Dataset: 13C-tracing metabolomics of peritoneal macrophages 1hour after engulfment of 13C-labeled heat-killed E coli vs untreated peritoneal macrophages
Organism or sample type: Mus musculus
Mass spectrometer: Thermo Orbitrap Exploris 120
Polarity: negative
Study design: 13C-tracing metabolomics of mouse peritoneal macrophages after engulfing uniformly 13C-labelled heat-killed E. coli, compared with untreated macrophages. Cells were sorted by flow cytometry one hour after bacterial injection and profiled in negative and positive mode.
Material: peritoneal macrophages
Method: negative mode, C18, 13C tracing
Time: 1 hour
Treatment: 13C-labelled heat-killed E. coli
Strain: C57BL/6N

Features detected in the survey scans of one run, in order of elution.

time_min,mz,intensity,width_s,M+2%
2.38,648.469,1.7e5,2,-
2.38,792.555,1.2e5,1,-
2.38,98.171,7.4e5,2,-
2.38,803.581,7.0e5,5,-
2.38,777.564,5.1e5,5,-
2.38,756.518,4.6e5,2,-
2.38,98.283,3.6e5,1,-
2.38,832.514,3.2e5,13,-
2.38,775.513,1.8e5,7,-
2.38,472.258,1.7e5,5,-
2.38,321.211,1.6e5,8,-
2.38,793.538,1.5e5,1,-
2.39,719.487,9.9e5,1,-
2.39,91.394,5.5e5,2,-
2.39,227.202,1.8e5,2,-
2.39,611.329,1.5e5,2,-
2.39,365.257,1.4e5,1,-
2.39,339.236,1.4e5,2,-
2.39,612.386,1.3e5,4,-
2.39,269.249,1.9e5,4,-
2.39,842.981,1.6e5,2,-
2.40,166.994,8.9e5,50,-
2.40,673.563,6.4e5,2,-
2.40,82.834,3.6e5,3,-
2.40,607.443,3.0e5,2,-
2.40,829.597,2.6e5,3,-
2.40,833.537,2.6e5,1,-
2.40,337.143,2.5e5,1,-
2.40,778.567,2.4e5,4,-
2.40,126.936,1.8e5,12,-
2.40,328.184,1.7e5,5,-
2.40,538.388,1.5e5,3,-
2.40,84.009,1.4e5,4,-
2.41,301.166,6.0e5,1,-
2.41,361.187,5.4e5,1,-
2.41,368.219,2.1e5,4,-
2.41,169.087,2.0e5,16,-
2.41,755.506,1.4e5,1,-
2.41,369.259,1.3e5,2,-
2.41,786.508,9.3e5,4,-
2.41,751.523,4.4e5,3,-
2.41,761.557,2.8e5,4,-
2.41,725.617,2.1e5,3,-
2.41,701.477,2.0e5,3,-
2.41,501.435,1.5e5,2,-
2.41,909.550,8.6e5,2,-
2.41,425.328,3.3e5,3,-
2.41,790.537,2.6e5,7,-
2.41,113.061,2.0e5,33,-
2.41,342.173,2.0e5,3,-
2.42,397.333,1.9e5,2,-
2.42,627.539,1.9e5,2,-
2.42,450.297,1.8e5,3,-
2.42,417.268,1.5e5,2,-
2.43,85.724,1.0e6,1,-
2.43,145.051,2.6e5,16,-
2.43,168.989,2.0e5,23,-
2.43,648.469,1.4e5,4,-
2.43,435.261,1.4e5,3,-
2.43,809.535,5.0e5,4,-
2.43,754.503,3.5e5,5,-
2.43,743.488,2.3e5,4,-
2.43,403.325,1.8e5,3,-
2.43,331.140,1.5e5,3,-
2.44,91.394,6.0e5,1,-
2.44,389.286,3.9e5,2,-
2.44,116.926,3.6e5,3,-
2.44,408.269,3.3e5,8,-
2.44,401.141,2.7e5,6,-
2.44,734.477,2.5e5,1,-
2.44,249.078,2.1e5,3,-
2.44,325.180,1.9e5,3,-
2.44,287.114,1.8e5,20,-
2.44,791.543,1.6e5,3,-
2.44,317.161,1.5e5,3,-
2.44,424.273,1.4e5,2,-
2.44,590.267,1.3e5,2,-
2.44,739.492,1.2e5,4,-
2.44,173.118,1.1e5,1,-
2.44,313.175,3.6e5,10,-
2.44,85.948,3.2e5,1,-
2.44,199.007,2.4e5,34,-
2.44,766.513,2.0e5,14,-
2.44,789.578,2.0e5,2,-
2.44,487.346,2.0e5,9,-
2.44,160.038,1.7e5,7,-
2.45,269.212,1.0e6,2,-
2.45,768.555,5.3e5,7,-
2.45,120.032,3.9e5,14,-
2.45,781.502,3.1e5,6,-
2.45,871.443,3.1e5,1,-
2.45,601.524,2.4e5,2,-
2.45,569.329,2.2e5,2,-
2.45,325.275,2.2e5,1,-
2.45,95.952,1.8e5,23,-
2.45,768.529,1.7e5,8,-
2.45,690.499,1.6e5,10,-
2.45,513.355,1.3e5,2,-
2.45,807.519,4.9e5,6,-
2.45,793.537,9.6e4,2,-
2.46,225.186,1.0e6,2,-
2.46,762.508,7.8e5,3,-
2.46,461.291,4.1e5,1,-
2.46,299.202,4.1e5,1,-
2.46,555.482,3.8e5,2,-
2.46,147.959,2.5e5,4,-
2.46,487.419,2.4e5,9,-
2.46,450.297,2.1e5,12,-
2.46,563.249,1.7e5,5,-
2.46,470.287,1.6e5,2,-
2.46,128.933,1.1e5,3,-
2.46,444.245,5.9e5,28,-
2.46,426.188,3.0e5,6,-
2.46,893.555,2.4e5,2,-
2.46,867.539,2.4e5,2,-
2.46,383.280,1.9e5,2,-
2.46,826.592,1.9e5,2,-
2.46,183.012,1.5e5,17,-
2.46,469.353,1.3e5,3,-
2.46,409.262,1.3e5,3,-
2.46,769.503,6.8e5,2,-
2.46,366.217,4.2e5,4,-
2.46,313.239,3.0e5,5,-
2.46,808.521,2.6e5,7,-
2.46,285.207,1.8e5,5,-
2.46,627.539,1.8e5,5,-
2.46,315.254,1.5e5,6,-
2.46,119.976,1.5e5,4,-
2.46,229.145,1.2e5,6,-
2.46,421.298,1.2e5,2,-
2.46,241.145,1.1e5,2,-
2.47,789.508,7.3e5,5,-
2.47,788.523,5.6e5,6,-
2.47,389.288,3.9e5,5,-
2.47,489.362,2.1e5,6,-
2.47,255.197,1.9e5,16,-
2.47,842.981,1.4e5,3,-
2.47,443.259,1.0e5,2,-
2.47,116.926,3.3e5,7,-
2.47,473.367,1.9e5,6,-
2.47,411.348,1.9e5,2,-
2.47,65.014,1.9e5,3,-
2.47,451.291,1.7e5,7,-
2.47,792.554,1.5e5,5,-
2.48,227.202,1.1e6,2,-
2.48,849.587,3.1e5,6,-
2.48,89.024,2.6e5,16,-
2.48,558.501,1.7e5,1,-
2.48,612.385,1.6e5,6,-
2.48,561.438,1.3e5,3,-
2.48,128.035,2.9e5,20,-
2.48,789.527,2.4e5,4,-
2.48,88.727,2.0e5,1,-
2.48,84.009,1.9e5,4,-
2.48,301.129,1.8e5,3,-
2.48,125.061,1.3e5,2,-
2.48,242.176,1.3e5,6,-
2.48,547.422,1.3e5,1,-
2.49,88.615,4.3e5,2,-
2.49,586.532,2.8e5,14,-
2.49,371.317,2.8e5,1,-
2.49,633.459,1.9e5,10,-
2.49,261.985,1.5e5,2,-
2.49,159.103,1.0e5,2,-
2.49,803.554,4.9e5,2,-
2.49,297.280,2.6e5,4,-
2.49,257.176,2.4e5,8,-
2.49,729.563,1.5e5,6,-
2.49,259.082,1.5e5,4,-
2.50,871.534,7.1e5,2,-
2.50,121.030,3.7e5,13,-
2.50,213.113,1.5e5,4,-
2.50,739.512,6.6e5,6,-
2.50,715.511,5.3e5,20,-
2.50,613.560,5.0e5,12,-
2.50,249.078,3.0e5,2,-
2.50,389.341,1.7e5,17,-
2.50,814.560,1.4e5,5,-
2.50,132.900,1.3e5,2,-
2.50,341.270,5.4e5,2,-
2.50,389.335,2.4e5,8,-
2.50,165.041,2.2e5,1,-
2.50,393.313,2.1e5,16,-
2.50,501.398,2.0e5,21,-
2.50,200.986,1.2e5,2,-
2.51,239.060,9.6e5,2,-
2.51,248.582,4.4e5,5,-
2.51,223.028,4.3e5,2,-
2.51,397.333,2.9e5,2,-
2.51,466.310,2.2e5,13,-
2.51,687.579,2.2e5,5,-
2.51,451.325,2.0e5,9,-
2.51,611.329,1.7e5,5,-
2.51,848.553,6.1e5,2,-
2.51,724.529,3.5e5,11,-
2.52,413.247,7.3e5,1,-
2.52,383.317,7.0e5,2,-
2.52,726.545,4.4e5,24,-
2.52,415.244,2.1e5,1,-
2.52,538.377,1.7e5,7,-
